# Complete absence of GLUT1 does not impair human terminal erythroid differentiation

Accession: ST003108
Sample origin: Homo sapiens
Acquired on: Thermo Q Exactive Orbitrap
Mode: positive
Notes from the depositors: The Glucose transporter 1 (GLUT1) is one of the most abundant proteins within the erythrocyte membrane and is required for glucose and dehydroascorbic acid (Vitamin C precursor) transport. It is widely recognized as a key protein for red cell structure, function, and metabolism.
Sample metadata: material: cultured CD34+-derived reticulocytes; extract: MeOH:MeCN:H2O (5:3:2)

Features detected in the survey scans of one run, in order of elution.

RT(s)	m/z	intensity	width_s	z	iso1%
135	355.0694	2.5e5	2	1	27
135	427.0671	2.0e5	2	1	29
135	434.1690	1.5e5	2	1	32
135	322.0772	1.5e5	2	1	17
135	406.1378	1.5e5	2	1	29
135	248.0586	1.1e5	2	-	-
135	150.0444	1.1e5	2	-	-
135	365.1355	1.0e5	2	1	22
135	207.0322	9.7e4	2	-	-
135	530.2872	9.2e4	3	1	29
135	163.0752	8.1e4	2	-	-
135	313.1430	7.3e4	1	-	-
135	151.0416	7.1e4	1	-	-
135	299.0614	7.1e4	2	-	-
135	282.0494	6.9e4	2	-	-
135	191.0707	6.9e4	1	-	-
135	335.1249	6.5e4	2	-	-
135	469.0519	5.8e4	2	-	-
135	174.0400	5.7e4	2	-	-
135	192.0679	5.4e4	1	-	-
135	283.0474	4.7e4	2	-	-
135	552.2689	2.9e4	2	-	-
135	351.0986	2.6e4	2	-	-
135	193.1586	1.9e4	4	-	-
135	241.2159	1.5e4	5	-	-
136	421.2320	1.2e5	2	-	-
136	200.2007	9.4e4	3	1	14
136	429.3723	4.7e4	5	1	28
136	539.1282	3.9e4	2	-	-
136	715.4020	2.1e4	2	-	-
136	424.2192	2.0e4	15	-	-
136	650.4384	1.3e4	7	-	-
136	388.3932	1.3e4	4	-	-
136	226.2162	1.2e4	31	-	-
136	840.5245	9.3e3	5	-	-
136	342.2999	7.7e3	6	-	-
137	660.4886	3.8e4	2	-	-
137	820.5206	1.1e4	19	-	-
137	469.3649	1.0e4	3	-	-
137	711.4077	1.1e5	3	1	39
137	317.1145	9.7e4	2	-	-
137	572.4361	7.9e4	2	-	-
137	556.1545	5.9e4	2	1	51
137	281.1720	5.8e4	2	-	-
137	616.4624	5.1e4	3	-	-
137	706.4517	2.6e4	2	-	-
137	541.3518	2.6e4	3	-	-
137	556.3023	1.9e4	3	-	-
138	81.0455	1.8e5	6	-	-
138	528.4100	1.3e5	2	-	-
138	324.2165	8.8e4	2	-	-
138	205.0858	8.1e4	2	-	-
138	521.1175	6.5e4	3	1	44
138	561.1099	6.2e4	3	1	49
138	797.4800	5.0e4	2	1	54
138	546.3734	4.0e4	2	-	-
138	584.1857	3.9e4	4	1	50
138	568.3866	2.6e4	2	-	-
138	95.0609	2.5e4	7	-	-
138	548.8513	2.2e4	2	-	-
138	319.2241	2.2e4	19	-	-
138	120.0558	1.6e4	7	-	-
138	850.5520	1.6e4	22	-	-
138	68.0503	1.6e4	7	-	-
138	282.2788	1.3e4	3	-	-
138	872.5372	8.9e3	15	-	-
138	758.5630	7.6e3	7	-	-
138	86.0437	7.1e3	4	-	-
138	484.3838	1.3e5	2	1	27
138	440.3576	1.3e5	3	-	-
138	445.3130	6.2e4	3	-	-
138	524.3595	5.0e4	2	-	-
138	269.2471	2.4e4	2	-	-
138	135.0028	2.1e4	16	-	-
139	695.4118	1.7e5	3	1	42
139	140.0817	1.3e5	5	-	-
139	396.3315	1.2e5	2	1	18
139	401.2868	1.2e5	2	-	-
139	179.0926	1.0e5	5	-	-
139	690.4566	9.3e4	3	1	43
139	259.1690	5.7e4	3	-	-
139	122.0715	5.6e4	5	-	-
139	111.0920	5.3e4	9	-	-
139	502.3473	5.1e4	3	2	51
139	399.3576	4.6e4	4	1	30
139	163.0977	4.4e4	6	-	-
139	655.4194	4.1e4	2	-	-
139	504.8250	3.0e4	2	-	-
139	421.3397	2.2e4	3	-	-
139	424.3626	1.9e4	3	-	-
139	360.3231	1.4e4	2	-	-
139	152.0817	1.2e4	4	-	-
139	529.3126	1.0e4	3	-	-
139	392.3128	1.0e4	4	-	-
139	134.0713	9.2e3	4	-	-
139	313.2344	2.3e5	2	-	-
139	291.2525	1.6e5	2	-	-
139	357.2606	1.4e5	2	-	-
139	100.0636	1.2e5	6	-	-
139	352.3052	1.0e5	2	-	-
139	308.2791	8.9e4	2	-	-
139	335.2786	7.6e4	2	-	-
139	336.3102	5.6e4	2	-	-
139	480.3342	4.7e4	3	-	-
139	380.3366	3.4e4	2	-	-
139	460.7988	3.4e4	2	-	-
139	801.5507	3.3e4	4	1	47
139	482.8119	3.2e4	2	-	-
139	219.1742	1.9e4	5	-	-
139	671.4123	1.8e4	3	-	-
139	796.5146	1.7e4	4	-	-
139	304.1902	1.0e4	2	-	-
139	242.9252	9.1e3	9	-	-
139	228.1956	6.9e3	7	-	-
139	369.3512	6.7e3	7	-	-
140	269.2083	2.5e5	2	1	13
140	85.0767	1.3e5	5	-	-
140	247.2265	1.0e5	2	-	-
140	72.0690	7.9e4	5	-	-
140	123.0792	4.4e4	3	-	-
140	87.0923	4.3e4	2	-	-
140	110.0716	3.1e4	5	-	-
140	82.0533	3.0e4	3	-	-
140	458.3209	2.1e4	2	-	-
140	271.1689	2.0e4	2	-	-
140	328.3205	1.2e5	4	1	19
140	283.2628	9.7e4	3	1	18
140	126.1027	4.5e4	5	-	-
140	265.2521	3.8e4	3	-	-
140	810.5553	3.5e4	2	-	-
140	345.2373	2.4e4	2	-	-
140	854.5833	1.9e4	2	-	-
140	350.3027	1.7e4	3	-	-
140	161.0821	1.5e4	7	-	-
140	414.2691	1.1e4	8	-	-
140	150.1025	1.0e4	8	-	-
140	367.2634	8.1e3	9	-	-
141	321.2395	1.1e5	5	1	23
141	281.2471	7.7e4	3	1	20
141	299.2576	6.6e4	4	-	-
141	693.3961	3.8e4	3	1	39
141	343.2215	2.5e4	4	-	-
141	237.1119	1.4e4	2	-	-
141	933.7734	9.8e3	6	-	-
141	840.5241	9.8e3	6	-	-
141	950.8006	8.7e3	5	-	-
141	107.9672	8.3e3	10	-	-
141	832.5823	7.1e3	3	-	-
141	706.4512	2.2e5	3	1	45
141	727.3800	1.2e5	2	-	-
141	734.4825	1.0e5	2	-	-
141	425.2134	5.7e4	2	-	-
141	722.5049	4.5e4	3	-	-
141	689.4233	3.6e4	2	-	-
141	283.2240	2.8e4	3	-	-
141	96.9223	1.5e4	13	-	-
141	253.2522	8.5e3	3	-	-
141	131.5335	7.4e3	7	-	-
141	135.1168	6.8e3	4	-	-
142	634.4513	6.4e4	3	-	-
142	678.4779	5.0e4	3	-	-
142	82.9456	4.1e4	15	-	-
142	955.7555	2.7e4	11	1	54
142	736.4895	2.4e4	4	-	-
142	305.2447	1.2e4	21	-	-
142	399.2711	1.2e4	5	-	-
142	709.3930	1.2e4	3	-	-
142	924.2680	1.0e4	5	1	85
142	672.4557	9.0e3	10	-	-
142	371.3153	8.3e3	18	-	-
142	800.6462	7.7e3	3	-	-
142	132.1019	7.4e3	4	-	-
142	90.9772	1.6e5	29	-	-
142	80.9486	1.3e5	15	-	-
142	674.5037	9.1e4	2	-	-
142	226.9512	7.6e4	14	-	-
142	590.4252	6.3e4	2	-	-
142	158.9640	5.2e4	15	-	-
142	216.9225	4.0e4	13	-	-
142	520.4354	3.9e4	5	1	41
142	743.5401	2.9e4	29	-	-
142	650.4744	2.6e4	17	-	-
142	739.5082	2.2e4	8	-	-
142	738.5415	2.2e4	14	-	-
142	184.8888	1.7e4	12	-	-
142	816.5473	1.6e4	15	1	58
142	628.1939	1.3e4	8	-	-
142	342.7793	1.0e4	4	-	-
142	315.1671	9.6e3	7	-	-
142	834.6519	9.5e3	6	-	-
142	536.1646	8.7e3	4	-	-
142	200.9720	8.0e3	3	-	-
142	214.1126	7.8e3	2	-	-
142	125.0843	7.7e3	6	-	-
142	786.6511	7.6e3	4	-	-
142	822.5631	7.5e3	6	-	-
142	851.5574	7.3e3	5	-	-
142	164.1433	6.8e3	4	-	-
143	630.4775	1.0e5	2	-	-
143	695.4112	9.9e4	2	1	39
143	690.4562	5.2e4	2	-	-
143	546.3989	3.9e4	2	-	-
143	635.4326	2.1e4	2	-	-
143	261.0876	1.4e4	32	-	-
143	551.3545	1.3e4	2	-	-
143	218.9195	1.2e4	14	-	-
143	862.5091	9.1e3	7	-	-
143	206.8937	7.5e3	4	-	-
143	586.4514	1.3e5	2	1	34
143	507.2711	3.7e4	2	-	-
143	591.4068	3.5e4	2	-	-
143	502.3729	2.6e4	3	-	-
143	458.3466	2.1e4	2	-	-
143	699.4062	1.5e4	3	-	-
143	507.3285	1.4e4	2	-	-
143	363.2497	1.3e4	3	-	-
144	419.2760	1.5e4	2	-	-
144	414.3206	1.2e4	2	-	-
144	542.4253	2.0e5	2	1	29
144	751.4377	1.2e5	2	1	49
144	746.4821	8.6e4	2	1	49
144	503.3546	8.1e4	2	1	32
144	477.3349	6.7e4	2	-	-
144	547.3806	4.2e4	2	-	-
144	767.4110	1.7e4	2	-	-
144	370.2946	1.2e4	2	-	-
144	104.1074	1.1e4	16	-	-
144	176.1432	8.4e3	15	-	-
145	81.0454	2.3e5	2	-	-
145	322.0771	2.0e5	2	-	-
145	355.0693	1.7e5	2	1	31
145	248.0585	1.5e5	2	-	-
145	459.3284	1.5e5	2	1	26
145	99.0557	1.4e5	3	-	-
145	241.0738	1.2e5	2	-	-
145	150.0444	1.0e5	2	-	-
145	207.0329	9.5e4	2	-	-
145	467.1236	9.4e4	2	-	-
145	299.0613	7.4e4	2	-	-
145	191.0707	7.3e4	2	-	-
145	429.0881	7.2e4	2	1	39
145	174.0399	5.6e4	2	-	-
145	489.1057	4.9e4	2	-	-
145	264.0897	4.6e4	2	-	-
145	543.0701	4.1e4	2	-	-
145	168.0549	4.0e4	2	-	-
145	87.0923	3.9e4	4	-	-
145	97.0765	3.8e4	6	-	-
145	484.1508	3.7e4	1	-	-
145	482.4044	3.5e4	2	-	-
145	323.0763	3.0e4	2	-	-
145	95.0609	2.8e4	7	-	-
145	128.1182	2.7e4	4	-	-
145	324.0736	2.4e4	2	-	-
145	249.0572	2.2e4	2	-	-
145	225.0425	2.1e4	2	-	-
145	70.0659	2.0e4	4	-	-
145	177.0395	1.9e4	2	-	-
145	437.3461	1.8e4	2	-	-
145	96.0561	1.7e4	13	-	-
145	72.0452	1.7e4	11	-	-
145	120.0558	1.5e4	9	-	-
145	96.0687	1.5e4	6	-	-
145	760.4902	1.4e4	10	-	-
145	340.3932	9.5e3	6	-	-
145	131.9298	8.4e3	3	-	-
145	408.3677	8.2e3	5	-	-
145	269.2471	8.1e3	2	-	-
145	85.0403	2.4e5	10	-	-
145	85.0767	1.3e5	2	-	-
145	738.5046	5.3e4	8	-	-
145	438.3783	4.9e4	2	-	-
145	98.0717	4.3e4	4	-	-
145	393.3202	4.1e4	2	-	-
145	495.3462	3.1e4	2	-	-
145	147.0803	2.7e4	1	-	-
145	110.5220	2.5e4	19	-	-
145	116.1436	2.3e4	14	-	-
145	342.2776	1.8e4	23	-	-
145	778.5343	1.7e4	21	1	67
145	87.0811	1.6e4	12	-	-
145	830.5641	1.2e4	18	-	-
145	739.5441	1.2e4	11	-	-
145	651.4779	1.1e4	13	-	-
145	780.5874	1.1e4	6	-	-
145	90.5075	1.0e4	7	-	-
145	135.0790	9.9e3	6	-	-
145	249.9149	8.7e3	22	-	-
145	213.1461	8.4e3	17	-	-
145	112.0508	7.8e3	6	-	-
145	154.0973	7.7e3	5	-	-
145	111.0556	7.6e3	5	-	-
145	837.6814	7.3e3	6	-	-
145	366.3209	2.3e5	2	1	19
145	349.2943	1.4e5	2	-	-
145	530.3234	1.4e5	3	1	32
145	525.3738	9.1e4	10	1	19
145	394.3523	5.9e4	2	-	-
145	552.3053	4.3e4	2	-	-
145	162.9068	3.1e4	11	-	-
145	802.5955	1.3e4	22	-	-
145	185.1145	9.4e3	20	-	-
145	142.1106	8.9e3	90	-	-
145	724.5234	8.4e3	11	-	-
145	130.0862	7.8e3	3	-	-
146	327.2501	2.5e5	2	1	19
146	305.2681	1.7e5	2	1	17
146	322.2947	1.1e5	2	-	-
146	350.3259	5.9e4	2	-	-
146	228.2320	5.5e4	3	-	-
147	283.2239	1.1e5	2	-	-
147	261.2420	5.2e4	2	-	-
147	259.2052	2.4e4	2	-	-
147	171.1377	1.2e4	2	-	-
147	126.0914	5.9e3	5	-	-
148	702.4925	2.5e5	2	1	44
148	601.3724	2.3e5	2	1	34
148	267.1222	1.8e5	2	1	15
148	323.1847	1.3e5	2	1	19
148	489.2474	9.1e4	2	-	-
148	527.2993	6.6e4	2	-	-
148	558.3182	5.9e4	3	1	32
148	747.4037	4.6e4	2	1	56
148	107.0495	4.2e4	2	-	-
148	163.1115	4.1e4	2	-	-
148	433.1850	4.0e4	2	-	-
148	639.4248	3.4e4	2	-	-
148	737.3753	3.3e4	2	-	-
148	466.2922	2.9e4	5	1	28
148	415.1742	2.9e4	2	-	-
148	110.0716	2.8e4	8	-	-
148	367.3353	1.4e4	6	-	-
148	580.3002	1.3e4	2	-	-
148	138.1025	1.3e4	7	-	-
148	150.1025	8.3e3	2	-	-
148	103.1315	6.5e3	7	-	-
148	677.4012	7.7e4	3	1	48
148	251.0464	6.9e4	2	-	-
148	655.4192	6.0e4	2	1	48
148	259.1689	5.9e4	5	1	18
148	644.4933	3.2e4	4	-	-
148	688.5190	1.5e4	4	-	-
149	99.0557	1.4e5	3	-	-
149	140.0817	1.1e5	4	-	-
149	179.0925	8.8e4	4	-	-
149	600.4671	6.3e4	4	1	27
149	122.0714	5.4e4	4	-	-
149	163.0976	3.9e4	7	-	-
149	126.1026	3.9e4	3	-	-
149	643.3806	3.5e4	2	-	-
149	562.3259	2.1e4	3	-	-
149	153.1133	1.8e4	3	-	-
149	137.0821	1.7e4	5	-	-
149	155.1289	1.1e4	5	-	-
149	152.0817	1.0e4	8	-	-
149	82.0488	8.5e3	5	-	-
149	546.3521	1.2e5	10	1	27
149	556.4411	1.1e5	3	1	32
149	561.3958	2.5e4	3	-	-
149	630.1715	1.7e4	3	-	-
149	732.5457	1.3e4	2	-	-
149	605.4226	1.2e4	3	-	-
150	512.4150	1.8e5	3	1	32
150	480.3077	6.0e4	4	1	29
150	398.2320	5.0e4	2	-	-
150	517.3705	4.2e4	3	-	-
150	840.5242	8.8e3	9	-	-
150	470.3497	8.1e3	5	-	-
150	76.0401	8.1e3	5	-	-
150	689.5242	6.6e3	3	-	-
150	502.2901	2.0e4	4	-	-
150	540.4464	9.6e3	4	-	-
150	283.1746	7.2e3	2	-	-
151	601.3520	1.2e5	2	1	44
151	473.3442	1.1e5	3	1	27
151	561.3597	1.0e5	2	1	36
151	195.1225	5.4e4	3	-	-
151	452.3938	4.1e4	3	1	21
151	505.2968	3.7e4	2	-	-
151	496.4199	2.9e4	4	-	-
151	544.3389	2.6e4	4	1	27
151	407.3357	2.4e4	3	-	-
151	695.4136	2.4e4	3	-	-
151	415.3198	2.0e4	3	-	-
151	239.1486	1.8e4	3	-	-
151	455.3122	7.9e3	2	-	-
151	780.5865	7.6e3	26	-	-
151	832.5809	7.2e3	13	-	-
151	790.6207	6.6e3	3	-	-
151	116.0821	6.0e3	8	-	-
151	380.3363	2.6e5	3	1	23
151	385.2917	1.9e5	3	1	22
151	363.3098	9.8e4	3	1	22
151	408.3677	6.1e4	3	1	25
151	538.3131	1.2e4	4	-	-
152	341.2657	1.4e5	5	1	20
152	336.3102	7.5e4	5	1	22
152	151.0963	6.8e4	3	-	-
152	364.3414	3.9e4	4	1	24
152	280.2631	3.7e4	2	-	-
